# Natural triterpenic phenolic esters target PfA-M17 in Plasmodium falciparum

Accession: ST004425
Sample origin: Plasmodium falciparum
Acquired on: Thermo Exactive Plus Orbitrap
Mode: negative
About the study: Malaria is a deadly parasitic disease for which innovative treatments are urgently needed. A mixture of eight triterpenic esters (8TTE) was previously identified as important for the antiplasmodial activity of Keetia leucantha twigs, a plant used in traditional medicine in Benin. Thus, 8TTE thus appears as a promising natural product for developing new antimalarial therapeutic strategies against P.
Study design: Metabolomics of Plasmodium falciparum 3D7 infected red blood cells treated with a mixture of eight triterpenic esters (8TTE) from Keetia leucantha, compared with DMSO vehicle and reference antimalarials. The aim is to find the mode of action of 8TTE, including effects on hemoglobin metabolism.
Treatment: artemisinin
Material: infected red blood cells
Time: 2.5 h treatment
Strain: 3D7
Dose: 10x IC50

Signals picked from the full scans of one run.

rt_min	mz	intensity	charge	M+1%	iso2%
19.78	663.507	1.0e6	1	40	-
19.79	281.224	4.4e6	1	19	-
19.79	508.376	1.1e6	1	27	-
19.79	401.258	7.8e5	-	-	-
19.79	250.181	5.8e5	-	-	-
19.79	301.214	5.0e5	-	-	-
19.80	350.234	3.7e6	1	20	-
19.80	327.229	1.4e6	1	15	-
19.80	342.265	1.3e6	1	20	-
19.80	365.281	1.1e6	-	-	-
19.80	413.339	9.8e5	-	-	-
19.80	427.354	6.1e5	-	-	-
19.80	279.244	5.6e5	-	-	-
19.81	276.197	9.7e5	-	-	-
19.81	324.255	6.9e5	-	-	-
19.83	337.250	4.7e6	1	22	-
19.83	272.223	4.7e6	1	14	-
19.83	345.240	3.0e6	1	16	-
19.83	341.197	2.7e6	1	17	-
19.83	283.192	2.4e6	1	17	-
19.83	313.214	2.0e6	-	-	-
19.83	472.412	7.6e5	-	-	-
19.83	568.506	5.6e5	-	-	-
19.83	256.228	2.4e6	1	15	-
19.83	661.553	1.1e6	1	42	-
19.84	370.216	3.5e6	1	23	30
19.84	257.166	2.5e6	1	14	-
19.84	471.381	1.1e6	1	30	-
19.84	459.112	9.4e5	2	63	-
19.84	306.185	8.0e5	-	-	-
19.84	292.205	7.7e5	-	-	-
19.85	334.239	2.7e6	1	21	-
19.85	422.292	1.9e6	1	24	-
19.85	492.370	1.5e6	1	30	-
19.85	561.391	1.2e6	1	30	-
19.85	410.328	7.1e5	-	-	-
19.85	523.412	5.9e5	-	-	-
19.86	369.276	4.8e6	1	20	-
19.86	405.253	1.4e6	-	-	-
19.86	308.224	1.3e6	1	19	-
19.86	369.312	1.2e6	1	28	-
19.87	265.192	3.9e6	1	18	-
19.87	383.328	1.2e6	1	25	-
19.87	325.202	9.2e5	-	-	-
19.87	458.349	8.6e5	-	-	-
19.87	439.282	7.7e5	-	-	-
19.88	295.239	1.4e6	-	-	-
19.88	403.273	6.8e5	-	-	-
19.88	336.195	5.8e5	-	-	-
19.89	388.271	1.6e6	1	21	-
19.89	379.261	1.2e6	1	25	-
19.90	396.276	3.6e6	1	23	-
19.90	386.292	2.7e6	1	24	-
19.90	320.223	2.1e6	1	21	-
19.91	387.243	4.5e6	1	21	32
19.91	365.245	3.0e6	1	21	-
19.91	427.318	2.7e6	1	25	-
19.91	578.418	9.6e5	1	45	-
19.91	719.533	5.0e5	-	-	-
19.92	252.197	3.2e6	1	14	-
19.92	313.250	3.1e6	1	20	-
19.92	385.308	1.9e6	1	23	-
19.92	400.307	4.8e5	-	-	-
19.93	378.229	1.8e6	1	20	-
19.93	364.250	7.5e5	-	-	-
19.94	582.449	4.4e6	1	35	-
19.94	531.402	3.2e6	1	28	-
19.94	483.381	2.7e6	1	27	-
19.94	332.224	1.0e6	-	-	-
19.94	318.208	9.5e5	-	-	-
19.94	277.145	6.6e5	-	-	-
19.95	336.201	4.9e6	1	13	-
19.95	403.261	4.2e6	1	33	-
19.95	515.407	3.1e6	1	27	-
19.95	291.198	2.7e6	1	13	55
19.95	335.205	2.5e6	1	11	25
19.95	392.245	2.0e6	1	18	-
19.95	530.418	1.5e6	1	28	-
19.95	526.423	1.5e6	1	29	-
19.95	574.423	1.5e6	1	36	-
19.95	501.392	1.3e6	1	32	-
19.95	499.376	1.3e6	-	-	-
19.95	570.449	1.1e6	1	28	-
19.95	389.303	1.1e6	-	-	-
19.95	586.481	1.0e6	1	34	-
19.95	567.439	9.2e5	-	-	-
19.95	600.460	9.1e5	1	35	-
19.95	642.543	8.7e5	1	45	-
19.95	598.481	8.7e5	-	-	-
19.95	563.407	8.3e5	-	-	-
19.95	511.376	7.7e5	-	-	-
19.95	525.391	7.4e5	-	-	-
19.95	989.754	7.2e5	1	53	-
19.95	549.392	7.1e5	-	-	-
19.95	529.387	7.0e5	-	-	-
19.95	477.355	6.9e5	-	-	-
19.95	280.211	6.9e5	-	-	-
19.95	510.392	6.0e5	-	-	-
19.95	457.329	5.9e5	-	-	-
19.95	343.240	5.8e5	-	-	-
